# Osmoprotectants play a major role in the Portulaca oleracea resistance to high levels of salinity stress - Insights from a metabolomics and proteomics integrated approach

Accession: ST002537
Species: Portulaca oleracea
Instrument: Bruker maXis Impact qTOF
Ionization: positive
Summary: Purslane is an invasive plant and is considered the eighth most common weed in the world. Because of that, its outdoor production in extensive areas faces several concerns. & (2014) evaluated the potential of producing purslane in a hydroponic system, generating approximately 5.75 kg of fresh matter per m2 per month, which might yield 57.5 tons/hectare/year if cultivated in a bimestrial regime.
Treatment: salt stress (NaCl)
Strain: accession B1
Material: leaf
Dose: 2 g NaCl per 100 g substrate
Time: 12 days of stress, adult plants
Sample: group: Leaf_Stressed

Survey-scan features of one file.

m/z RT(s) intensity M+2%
387.200 59 1.3e3 -
404.227 59 1.3e3 -
314.138 59 1.2e3 -
319.117 59 1.1e3 -
829.403 59 9.4e2 -
455.202 60 1.7e3 -
487.196 60 1.7e3 -
393.187 60 1.6e3 -
331.128 60 1.3e3 -
811.391 60 1.3e3 -
510.268 60 1.2e3 -
309.072 60 1.2e3 -
395.203 60 1.0e3 -
487.304 60 9.3e2 -
999.315 60 8.7e2 -
808.466 60 8.2e2 -
364.208 60 2.2e3 -
357.144 60 2.2e3 -
531.348 60 1.9e3 -
384.175 60 1.6e3 -
790.454 60 1.5e3 -
797.423 60 1.3e3 -
793.385 60 1.3e3 -
331.174 60 1.2e3 -
297.109 60 1.2e3 -
461.362 60 1.0e3 -
569.291 60 8.9e2 -
342.227 61 2.1e3 -
289.104 61 1.7e3 -
795.404 61 1.5e3 -
788.441 61 1.5e3 -
306.205 61 1.4e3 -
776.474 61 8.8e2 -
804.472 61 1.8e3 -
322.915 61 1.7e3 -
772.447 61 1.6e3 -
777.401 61 1.6e3 -
802.456 61 1.4e3 -
791.459 61 1.3e3 -
813.404 61 1.2e3 -
353.158 61 1.0e3 -
294.206 61 8.9e2 -
807.413 61 8.1e2 -
779.414 62 2.0e3 -
781.431 62 1.4e3 -
806.484 62 1.4e3 -
809.424 62 1.2e3 -
523.861 62 1.1e3 -
792.472 62 1.1e3 -
661.317 62 1.0e3 -
471.796 62 9.2e2 -
774.461 62 1.5e3 -
551.283 62 8.4e2 -
523.864 63 1.3e3 -
468.390 63 8.9e2 -
673.400 63 8.7e2 -
509.236 63 8.2e2 -
760.438 63 1.0e3 -
587.356 63 9.8e2 -
308.194 63 8.6e2 -
490.859 63 8.1e2 -
797.580 64 1.1e3 -
720.189 64 8.7e2 -
496.418 64 8.3e2 -
363.214 64 1.6e3 -
304.896 64 1.4e3 -
838.597 65 8.3e2 -
409.273 65 1.6e3 -
381.224 65 1.3e3 -
325.236 65 1.1e3 -
372.887 65 9.7e2 -
365.231 66 9.8e2 -
781.058 66 8.4e2 -
872.515 66 1.7e3 -
333.203 66 1.1e3 -
1088.238 66 8.1e2 -
316.285 67 1.8e3 -
345.135 67 1.2e3 -
415.211 67 1.1e3 -
331.119 67 9.0e2 -
316.283 67 1.6e3 -
335.165 67 1.0e3 -
436.281 67 1.0e3 -
923.445 67 8.6e2 -
357.147 68 1.6e3 -
1084.235 68 1.2e3 -
317.285 68 9.8e2 -
470.332 68 8.8e2 -
315.123 68 2.2e3 -
909.479 68 2.2e3 -
808.176 68 1.8e3 -
373.252 68 1.3e3 -
807.923 68 1.1e3 -
751.534 68 8.9e2 -
495.830 68 8.6e2 -
1082.569 69 2.1e3 -
902.509 69 2.1e3 -
335.220 69 1.4e3 -
475.282 69 1.3e3 -
699.355 69 1.2e3 -
